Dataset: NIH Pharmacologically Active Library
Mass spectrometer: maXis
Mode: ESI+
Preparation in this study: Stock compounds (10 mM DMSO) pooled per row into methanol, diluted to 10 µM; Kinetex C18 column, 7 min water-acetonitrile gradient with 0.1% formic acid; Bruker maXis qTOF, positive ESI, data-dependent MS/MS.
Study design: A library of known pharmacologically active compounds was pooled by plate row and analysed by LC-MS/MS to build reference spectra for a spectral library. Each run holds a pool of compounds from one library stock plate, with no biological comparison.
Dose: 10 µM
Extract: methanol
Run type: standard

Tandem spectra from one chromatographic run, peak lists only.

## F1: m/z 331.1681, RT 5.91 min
m/z (Th):
219.040,149.094,187.016,121.103,220.041,109.066,121.063,168.163,91.050,288.188,173.968,287.155,171.993,127.017
Intensity:
100,58,54,52,46,45,42,27,24,23,22,22,22,21

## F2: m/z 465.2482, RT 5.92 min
m/z (Th):
465.242,353.154,241.926,463.222,149.090,245.094,152.967,190.170,235.157,267.789,287.290,134.117,213.849,232.819
Intensity:
100,29,22,19,18,18,16,16,16,15,15,15,15,14

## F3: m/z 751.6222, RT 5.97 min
m/z (Th):
102.091,368.352,226.949,167.156,123.124,129.105,472.807,313.174,463.175,523.232,575.213,729.979,465.934,351.018
Intensity:
100,100,62,61,59,55,54,53,52,52,52,52,51,48

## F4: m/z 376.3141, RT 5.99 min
m/z (Th):
368.355,311.293,123.115,202.101,238.069,300.784,264.892,370.367,233.187,102.090,164.110,229.168,235.139,368.218
Intensity:
100,94,65,31,31,29,27,27,26,24,24,24,24,24

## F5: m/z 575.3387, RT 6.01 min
m/z (Th):
299.158,321.128,300.164,268.040,283.208,289.142,194.055,315.159,317.159,159.118,301.146,573.353,467.943,285.152
Intensity:
100,27,25,22,21,18,18,17,17,16,16,16,15,15

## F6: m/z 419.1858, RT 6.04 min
m/z (Th):
419.183,261.868,286.144,164.000,285.128,233.041,75.879,401.345,223.151,123.115,332.654,376.201,188.863,249.011
Intensity:
100,35,33,27,27,26,26,25,25,24,22,22,20,20

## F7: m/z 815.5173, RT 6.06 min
m/z (Th):
815.516,263.103,617.201,120.078,212.135,642.824,244.120,251.035,243.110,270.977,287.141,483.190,601.812,763.899
Intensity:
100,14,14,13,13,12,12,12,11,11,11,11,11,11

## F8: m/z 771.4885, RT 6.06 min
m/z (Th):
771.482,219.170,114.070,185.080,176.059,459.239,574.755,543.702,128.954,497.181,357.146,271.145,406.911,501.054
Intensity:
100,31,24,21,20,20,20,18,18,18,17,17,17,17

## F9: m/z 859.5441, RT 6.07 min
m/z (Th):
859.535,596.866,292.880,553.094,455.030,344.021,786.637,487.079,761.409,837.301,607.984,764.917,295.009,465.302
Intensity:
100,98,95,95,93,88,86,81,81,81,79,76,74,74

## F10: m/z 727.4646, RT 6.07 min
m/z (Th):
727.459,244.120,170.092,375.181,287.141,688.375,290.897,617.770,463.244,261.920,347.169,623.766,185.077,250.168
Intensity:
100,18,17,16,16,16,15,15,15,15,14,14,14,14

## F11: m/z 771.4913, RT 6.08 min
m/z (Th):
771.485,685.389,216.043,185.074,686.376,326.888,700.401,413.449,586.033,553.141,404.037,419.224,624.328,219.177
Intensity:
100,12,10,10,9,9,9,9,9,8,8,8,8,7

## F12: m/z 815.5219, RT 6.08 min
m/z (Th):
815.515,227.039,306.172,680.009,183.103,292.223,441.319,189.000,165.085,523.282,432.201,551.293,323.078,618.720
Intensity:
100,17,16,15,14,14,14,13,13,13,13,13,12,12

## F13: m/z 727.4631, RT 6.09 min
m/z (Th):
727.456,576.412,315.189,502.521,303.143,338.117,200.107,241.042,195.888,241.097,393.043,123.113,267.099,361.091
Intensity:
100,10,9,9,8,8,8,8,8,8,8,7,7,7

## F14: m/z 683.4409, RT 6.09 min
m/z (Th):
683.432,243.940,672.503,192.988,244.123,128.954,110.955,345.096,418.247,667.386,227.132,235.136,493.146,229.095
Intensity:
100,15,14,14,13,13,12,12,12,12,11,11,11,11

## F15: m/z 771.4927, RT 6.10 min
m/z (Th):
771.486,271.171,479.827,227.087,219.185,332.185,244.117,262.100,228.226,288.888,615.605,171.059,507.311,329.246
Intensity:
100,10,9,9,9,8,8,8,7,7,7,7,7,7

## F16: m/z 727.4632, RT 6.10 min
m/z (Th):
727.455,641.343,214.126,448.262,691.810,140.080,664.183,115.026,432.210,453.176,171.058,230.103,512.912,200.095
Intensity:
100,11,7,6,6,6,6,6,6,5,5,5,5,5

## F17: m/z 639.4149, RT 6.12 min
m/z (Th):
639.406,251.865,331.192,369.969,419.225,335.120,143.067,229.095,421.935,551.387,567.421,329.156,316.161,191.933
Intensity:
100,17,15,15,15,14,13,13,12,12,12,12,11,11

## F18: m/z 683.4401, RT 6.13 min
m/z (Th):
597.323,405.157,347.170,638.668,230.118,604.070,171.067,331.166,262.090,558.293,430.403,557.274,317.202,409.074
Intensity:
100,53,44,36,35,34,33,33,32,31,30,30,29,29

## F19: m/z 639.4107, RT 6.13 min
m/z (Th):
639.404,553.301,301.143,287.147,215.132,361.197,551.611,155.066,142.064,393.323,123.889,303.129,310.836,617.365
Intensity:
100,11,9,9,8,8,7,7,7,7,7,6,6,6

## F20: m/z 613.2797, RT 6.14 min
m/z (Th):
335.124,301.140,336.124,332.243,335.396,216.893,269.943,338.117,333.249,427.777,523.046,335.210,388.891,238.106
Intensity:
100,28,25,16,14,13,13,13,12,12,12,12,12,11

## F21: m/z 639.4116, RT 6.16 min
m/z (Th):
639.407,361.188,553.306,301.143,279.055,303.134,235.066,362.187,171.060,200.095,259.112,287.139,273.105,125.053
Intensity:
100,14,9,6,6,6,6,5,5,4,4,4,3,3

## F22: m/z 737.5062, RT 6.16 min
m/z (Th):
737.502,437.173,515.991,253.954,332.937,578.090,698.959,506.961,437.697,640.031,297.047,298.063,474.193,711.586
Intensity:
100,17,17,16,14,14,13,13,13,13,12,12,12,12

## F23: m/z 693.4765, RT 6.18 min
m/z (Th):
693.472,419.187,135.003,249.231,300.870,156.070,570.335,309.378,540.579,216.099,523.077,381.360,426.358,687.148
Intensity:
100,9,8,7,7,7,6,6,6,6,5,5,5,5

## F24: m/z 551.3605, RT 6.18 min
m/z (Th):
171.062,301.143,465.242,398.166,227.162,155.072,243.116,441.972,260.119,230.115,373.842,273.161,334.118,133.974
Intensity:
100,100,89,76,71,70,70,70,66,64,64,63,63,61

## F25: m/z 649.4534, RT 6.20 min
m/z (Th):
649.447,481.265,573.043,213.919,482.258,644.000,401.114,163.158,367.225,368.229,435.260,422.839,527.950,283.122
Intensity:
100,6,6,5,4,4,4,4,4,4,4,3,3,3

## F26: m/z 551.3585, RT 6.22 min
m/z (Th):
551.353,465.237,127.039,425.219,171.058,287.141,215.089,199.091,117.962,186.082,549.350,156.078,158.075,172.068
Intensity:
100,16,8,8,7,7,6,5,5,5,5,4,4,4

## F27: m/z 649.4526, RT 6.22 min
m/z (Th):
649.444,517.374,305.124,481.283,597.040,111.041,264.189,232.042,241.285,350.928,371.290,310.979,319.154,363.180
Intensity:
100,15,14,14,12,12,12,12,11,11,11,10,10,10

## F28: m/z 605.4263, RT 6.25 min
m/z (Th):
315.189,459.490,271.918,240.084,382.235,359.093,397.717,348.275,316.194,336.198,485.367,563.511,305.886,227.207
Intensity:
100,55,52,42,42,38,38,37,36,36,36,36,35,35

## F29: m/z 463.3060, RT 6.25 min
m/z (Th):
463.300,377.192,337.156,209.047,243.122,277.023,338.177,190.085,439.911,383.161,195.092,291.131,156.074,291.814
Intensity:
100,12,10,9,9,8,8,7,7,7,7,7,6,6

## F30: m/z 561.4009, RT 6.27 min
m/z (Th):
561.394,364.313,275.951,332.167,363.709,431.023,201.022,507.566,527.434,378.172,288.922,533.140,464.805,291.108
Intensity:
100,9,8,8,8,7,6,6,6,5,5,5,5,5

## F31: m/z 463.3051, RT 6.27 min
m/z (Th):
463.299,199.093,403.474,142.059,249.017,224.882,287.847,201.067,107.051,133.061,186.075,125.057,332.222,169.081
Intensity:
100,14,13,12,12,12,11,10,10,10,9,9,9,9

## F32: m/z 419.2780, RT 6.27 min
m/z (Th):
419.274,385.191,165.070,180.139,261.070,321.131,293.117,258.139,361.821,166.981,297.218,363.000,179.109,219.164
Intensity:
100,12,12,11,11,10,10,10,9,9,9,9,8,8

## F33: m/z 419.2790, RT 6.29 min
m/z (Th):
102.095,217.051,265.316,161.016,284.154,356.086,123.071,116.042,294.131,376.309,167.089,417.291,133.070,155.081
Intensity:
100,98,87,85,77,74,69,67,67,66,62,59,57,56

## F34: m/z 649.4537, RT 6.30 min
m/z (Th):
649.450,514.762,565.880,247.919,118.097,309.195,355.241,519.905,541.111,223.083,177.104,375.236,392.183,442.177
Intensity:
100,11,11,11,11,10,10,10,10,9,9,9,9,9

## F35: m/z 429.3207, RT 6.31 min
m/z (Th):
429.317,249.209,202.101,241.295,261.120,286.797,173.142,155.084,158.070,243.964,282.175,353.364,145.047,246.995
Intensity:
100,17,16,15,15,14,14,14,14,13,13,13,13,13

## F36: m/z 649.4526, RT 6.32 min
m/z (Th):
404.101,261.224,170.965,286.157,357.149,310.155,203.968,70.941,300.797,323.998,361.904,643.055,262.225,551.639
Intensity:
100,96,94,84,82,80,78,76,74,72,72,72,70,68

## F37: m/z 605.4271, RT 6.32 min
m/z (Th):
605.426,116.990,82.925,315.227,523.960,563.435,194.090,353.173,418.479,430.911,454.787,305.872,497.052,331.224
Intensity:
100,16,12,12,12,12,11,11,11,11,11,10,10,10

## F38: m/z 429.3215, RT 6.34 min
m/z (Th):
368.362,311.294,221.960,160.112,231.085,245.150,328.059,154.101,121.100,202.104,216.113,120.971,145.047,240.109
Intensity:
100,95,83,71,71,68,68,62,59,58,58,56,56,55

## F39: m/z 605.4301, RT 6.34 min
m/z (Th):
357.853,323.378,323.099,400.843,301.125,367.057,586.398,548.021,572.466,267.124,519.083,297.163,301.174,163.102
Intensity:
100,94,92,92,83,83,83,79,79,77,77,75,75,71

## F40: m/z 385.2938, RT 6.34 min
m/z (Th):
195.106,311.306,177.088,285.151,321.074,133.040,173.124,157.016,227.156,133.100,273.157,327.151,119.081,339.234
Intensity:
100,96,93,91,85,81,81,78,76,74,72,72,70,70

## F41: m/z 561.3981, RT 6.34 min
m/z (Th):
561.395,475.012,552.560,269.191,325.217,216.014,347.963,496.661,378.299,479.338,234.824,382.013,397.732,299.122
Intensity:
100,29,24,23,23,21,21,21,20,20,20,20,20,18

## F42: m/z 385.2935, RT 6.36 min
m/z (Th):
385.289,335.848,269.835,233.101,298.121,267.164,280.869,198.185,343.279,368.355,263.830,123.113,229.140,245.100
Intensity:
100,18,17,16,15,15,14,14,14,14,13,12,12,12

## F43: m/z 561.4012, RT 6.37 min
m/z (Th):
561.397,347.232,288.989,169.024,190.953,129.991,465.379,559.874,293.166,293.174,296.196,303.129,359.206,258.145
Intensity:
100,16,14,14,14,13,13,13,13,13,13,13,13,12

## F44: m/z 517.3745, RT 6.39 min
m/z (Th):
515.356,473.153,306.336,403.949,266.094,514.409,515.285,262.171,473.361,346.324,359.885,160.888,243.110,247.859
Intensity:
100,87,84,77,73,71,68,66,66,63,63,61,56,55

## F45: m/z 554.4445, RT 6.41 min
m/z (Th):
340.320,283.258,123.114,284.254,341.315,103.093,102.092,115.036,342.325,95.089,128.102,283.297,160.971,303.257
Intensity:
100,42,12,12,10,9,8,7,7,7,6,5,5,5

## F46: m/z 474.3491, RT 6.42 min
m/z (Th):
132.078,219.176,325.038,133.070,194.126,469.442,264.907,212.901,347.815,117.958,368.175,388.247,193.888,339.154
Intensity:
100,98,96,88,88,88,86,85,85,81,77,77,73,73

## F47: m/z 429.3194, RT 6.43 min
m/z (Th):
429.316,196.086,392.727,222.100,170.100,393.355,216.114,382.975,370.202,398.798,157.890,275.026,341.173,365.248
Intensity:
100,11,11,11,11,10,9,9,8,8,8,8,8,8

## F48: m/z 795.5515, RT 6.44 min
m/z (Th):
795.544,613.349,415.208,533.921,658.119,220.927,177.117,474.670,567.781,666.283,759.976,320.849,735.717,770.912
Intensity:
100,15,14,13,13,12,12,12,12,11,11,10,10,10

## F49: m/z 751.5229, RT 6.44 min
m/z (Th):
751.518,227.949,394.311,555.203,271.928,381.166,588.966,422.013,479.260,567.672,301.143,579.192,442.897,495.722
Intensity:
100,8,8,7,7,7,7,6,6,6,6,6,6,6

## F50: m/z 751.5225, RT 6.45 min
m/z (Th):
751.513,475.208,287.141,260.922,508.280,166.115,117.091,189.021,711.390,444.721,749.478,721.908,242.069,749.521
Intensity:
100,6,6,6,5,5,5,5,5,5,5,5,5,5

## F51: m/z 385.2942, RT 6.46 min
m/z (Th):
385.292,120.082,175.144,341.305,326.166,97.063,163.028,124.127,143.000,175.983,121.096,95.080,250.987,226.156
Intensity:
100,22,21,21,18,17,17,17,17,17,15,15,14,14

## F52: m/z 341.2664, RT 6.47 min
m/z (Th):
341.271,237.293,114.072,172.970,74.995,198.098,201.161,325.178,294.148,163.143,174.089,170.991,126.005,250.137
Intensity:
100,57,56,49,46,42,42,42,41,38,36,35,34,31

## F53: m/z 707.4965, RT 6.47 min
m/z (Th):
707.491,525.274,415.837,555.508,89.056,705.661,341.254,524.813,662.430,590.010,580.481,189.084,421.318,335.655
Intensity:
100,6,4,3,3,3,3,3,3,3,3,3,3,3

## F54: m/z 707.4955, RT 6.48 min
m/z (Th):
707.489,369.295,694.090,371.042,428.510,628.218,452.198,665.965,133.087,234.919,368.351,700.386,700.059,419.245
Intensity:
100,3,3,3,3,3,3,3,3,3,3,3,3,3

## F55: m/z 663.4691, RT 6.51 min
m/z (Th):
663.465,309.200,570.097,409.009,618.368,377.151,247.211,516.076,294.025,279.223,455.114,158.967,439.197,385.229
Intensity:
100,3,3,3,3,3,2,2,2,2,2,2,2,2

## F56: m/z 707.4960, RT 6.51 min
m/z (Th):
707.489,577.750,213.098,315.099,496.675,271.843,416.267,518.290,166.155,298.867,312.223,235.093,410.065,392.065
Intensity:
100,28,24,22,22,22,21,21,20,20,20,18,16,16

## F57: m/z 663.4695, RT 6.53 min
m/z (Th):
663.464,309.192,378.173,518.462,357.883,452.375,129.984,525.862,338.062,377.162,242.918,481.258,644.469,482.275
Intensity:
100,6,5,5,5,5,4,4,4,4,4,4,4,4

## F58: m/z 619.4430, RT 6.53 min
m/z (Th):
619.439,437.234,132.990,250.158,445.955,499.353,378.350,566.766,224.080,334.664,372.887,516.013,581.468,613.729
Intensity:
100,6,2,2,2,2,2,2,2,2,2,2,2,2

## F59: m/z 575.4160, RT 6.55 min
m/z (Th):
575.409,394.214,158.100,137.135,429.256,476.324,564.220,355.009,311.232,315.089,380.052,538.009,309.196,419.102
Intensity:
100,7,6,5,5,5,5,4,4,4,4,4,4,4

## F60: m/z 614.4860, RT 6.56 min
m/z (Th):
486.894,215.076,535.874,399.844,494.172,368.358,264.843,282.198,311.292,327.241,419.212,391.037,177.085,289.999
Intensity:
100,98,98,95,93,84,76,76,76,75,75,69,67,65

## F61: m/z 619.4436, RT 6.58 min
m/z (Th):
397.229,276.937,388.460,215.135,60.084,302.135,375.823,575.400,281.213,577.316,525.867,169.931,400.035,304.138
Intensity:
100,93,93,90,83,78,78,76,75,73,66,64,64,63

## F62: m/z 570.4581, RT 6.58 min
m/z (Th):
368.350,310.214,100.084,247.105,267.184,100.876,102.085,289.000,394.359,567.231,451.327,357.067,568.503,318.835
Intensity:
100,86,81,67,66,62,58,58,58,57,56,54,54,53

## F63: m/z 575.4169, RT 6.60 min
m/z (Th):
575.408,359.173,504.558,167.148,388.177,429.207,516.299,573.439,244.942,328.944,483.177,184.890,395.225,419.196
Intensity:
100,18,18,15,15,15,15,15,15,15,15,15,14,14

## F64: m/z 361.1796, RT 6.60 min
m/z (Th):
189.128,133.064,63.990,174.954,174.066,359.361,236.138,229.005,336.224,182.100,276.139,149.027,197.094,208.105
Intensity:
100,78,51,42,40,36,36,35,30,29,29,29,29,29

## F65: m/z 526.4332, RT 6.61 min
m/z (Th):
133.085,177.109,374.843,349.164,259.022,149.998,280.886,301.140,340.835,134.085,241.855,305.254,317.145,318.853
Intensity:
100,96,96,91,82,81,79,79,75,74,74,72,70,70

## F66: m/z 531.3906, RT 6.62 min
m/z (Th):
531.387,280.186,322.656,213.163,227.168,392.357,159.105,199.088,491.137,473.227,433.688,224.146,432.056,419.171
Intensity:
100,7,6,5,5,5,5,5,5,5,5,5,5,4

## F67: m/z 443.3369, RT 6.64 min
m/z (Th):
443.333,201.160,344.730,353.162,151.974,334.948,302.845,341.246,121.103,261.126,246.255,148.995,225.820,254.823
Intensity:
100,5,4,4,4,4,4,4,4,4,3,3,3,3

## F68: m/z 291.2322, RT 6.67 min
m/z (Th):
179.103,161.094,107.076,178.968,179.011,231.127,91.048,95.051,149.024,179.126,209.093,212.942,279.130,217.148
Intensity:
100,43,29,25,25,21,20,20,19,19,16,15,14,13

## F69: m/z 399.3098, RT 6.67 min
m/z (Th):
187.021,397.110,313.202,361.238,304.145,212.942,212.898,338.249,148.076,252.914,397.368,179.101,217.884,373.115
Intensity:
100,94,90,90,84,80,78,78,76,76,76,75,75,75

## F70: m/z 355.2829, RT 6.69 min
m/z (Th):
355.278,331.224,184.906,109.099,209.082,285.168,167.158,166.988,217.820,206.048,333.085,133.983,322.799,236.110
Intensity:
100,31,29,26,24,24,23,22,22,20,20,19,19,17

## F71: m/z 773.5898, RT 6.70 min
m/z (Th):
219.172,762.551,220.176,454.295,152.959,453.252,129.019,511.354,310.215,404.129,635.437,125.157,301.139,493.261
Intensity:
100,26,25,23,23,23,22,20,20,20,20,19,19,19

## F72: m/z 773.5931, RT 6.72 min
m/z (Th):
219.176,220.178,773.594,163.109,177.128,295.194,473.296,453.280,288.935,357.149,654.982,210.246,220.936,287.239
Intensity:
100,60,37,37,34,34,30,29,28,28,28,25,25,25

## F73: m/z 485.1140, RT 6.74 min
m/z (Th):
485.120,425.807,189.161,279.689,281.055,230.105,168.856,236.128,209.030,261.111,184.882,163.934,252.965,327.969
Intensity:
100,68,64,62,59,54,53,53,52,51,49,48,48,48

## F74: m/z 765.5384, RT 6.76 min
m/z (Th):
765.530,345.236,746.640,254.239,434.969,320.870,236.122,252.955,222.135,75.090,591.741,313.705,468.699,761.440
Intensity:
100,9,9,9,8,8,7,7,7,6,6,6,6,6

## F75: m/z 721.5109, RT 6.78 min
m/z (Th):
721.505,683.422,480.520,227.177,544.569,182.089,243.939,172.969,133.981,428.987,719.379,294.148,296.707,404.109
Intensity:
100,9,9,9,9,8,8,8,8,7,7,7,7,7

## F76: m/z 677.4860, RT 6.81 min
m/z (Th):
481.242,277.188,131.009,213.148,263.846,607.370,675.489,338.325,560.362,178.231,455.194,627.269,129.984,450.227
Intensity:
100,97,86,86,83,83,81,75,75,73,73,73,71,71

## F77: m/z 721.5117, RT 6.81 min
m/z (Th):
158.964,277.165,95.055,123.119,106.071,178.119,383.185,679.872,405.490,248.866,385.174,175.085,519.554,719.502
Intensity:
100,79,75,73,70,69,69,66,64,63,63,61,61,52

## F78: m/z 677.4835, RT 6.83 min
m/z (Th):
677.480,568.392,289.087,325.924,381.169,605.576,665.121,337.100,302.148,368.775,630.095,133.079,329.105,558.814
Intensity:
100,5,5,4,4,4,4,4,4,4,4,4,4,4

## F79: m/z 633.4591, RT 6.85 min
m/z (Th):
633.454,437.230,601.967,382.788,522.767,454.728,439.259,280.185,507.951,532.510,429.461,403.009,567.647,596.189
Intensity:
100,4,4,3,3,3,3,3,3,3,3,3,3,3

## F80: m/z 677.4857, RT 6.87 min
m/z (Th):
677.481,550.288,205.137,297.245,435.251,325.156,133.983,510.323,329.235,198.939,608.371,292.896,428.262,403.141
Intensity:
100,38,33,33,33,33,31,31,30,29,29,28,28,28

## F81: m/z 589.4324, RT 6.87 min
m/z (Th):
589.426,568.292,189.046,393.205,240.890,518.267,229.125,587.581,226.955,266.088,381.127,487.337,183.095,483.067
Intensity:
100,5,5,5,5,4,4,4,4,4,4,4,4,4

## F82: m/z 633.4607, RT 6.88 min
m/z (Th):
633.452,250.798,134.964,497.260,226.952,430.700,466.517,337.787,519.786,134.996,437.259,410.742,401.157,591.436
Intensity:
100,16,15,15,13,13,13,13,13,12,12,12,11,11

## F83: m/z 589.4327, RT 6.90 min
m/z (Th):
589.425,394.204,275.775,359.282,126.999,343.323,260.125,128.101,252.870,99.905,284.151,445.292,465.075,501.589
Intensity:
100,8,7,5,5,5,5,5,4,4,4,4,4,4

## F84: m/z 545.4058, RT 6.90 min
m/z (Th):
545.400,419.762,454.499,219.179,349.227,137.130,281.109,293.186,304.204,324.052,377.735,490.264,199.097,238.075
Intensity:
100,6,6,5,5,5,5,5,4,4,4,4,4,4

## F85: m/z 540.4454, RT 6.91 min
m/z (Th):
239.157,458.207,93.071,381.166,133.086,178.109,265.099,352.078,107.967,187.143,278.041,251.148,350.832,283.112
Intensity:
100,93,89,89,84,84,84,84,74,70,70,68,68,67

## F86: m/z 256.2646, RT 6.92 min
m/z (Th):
256.266,116.111,171.101,184.113,198.115,112.112,240.174,93.057,156.886,156.083,102.091,182.097,111.092,200.072
Intensity:
100,57,51,48,36,35,32,31,29,28,28,27,26,25

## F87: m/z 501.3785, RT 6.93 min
m/z (Th):
501.372,186.110,159.118,276.900,158.005,273.796,223.089,184.886,196.072,463.073,406.145,191.179,195.783,357.997
Intensity:
100,10,9,9,8,8,8,7,7,7,7,7,7,7

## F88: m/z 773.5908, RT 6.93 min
m/z (Th):
219.172,101.060,454.296,456.305,346.792,203.142,250.134,363.178,304.170,118.129,408.257,728.996,393.245,477.258
Intensity:
100,55,55,55,49,47,46,46,44,43,42,41,39,38

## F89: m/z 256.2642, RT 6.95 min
m/z (Th):
256.260,114.091,181.089,102.090,100.078,194.087,210.957,112.986,116.106,158.153,111.094,171.102,179.085,114.949
Intensity:
100,28,28,26,26,26,26,25,25,24,23,23,23,22

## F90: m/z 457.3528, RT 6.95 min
m/z (Th):
457.348,311.294,260.144,375.930,454.300,160.953,261.144,255.071,382.227,415.187,323.819,221.741,77.893,320.122
Intensity:
100,12,9,6,6,6,6,6,6,6,6,6,5,5

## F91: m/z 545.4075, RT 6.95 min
m/z (Th):
545.403,215.108,413.830,323.930,505.341,229.153,308.104,236.918,349.183,300.918,388.875,407.196,363.220,392.865
Intensity:
100,41,37,36,32,31,30,29,29,28,28,28,27,27
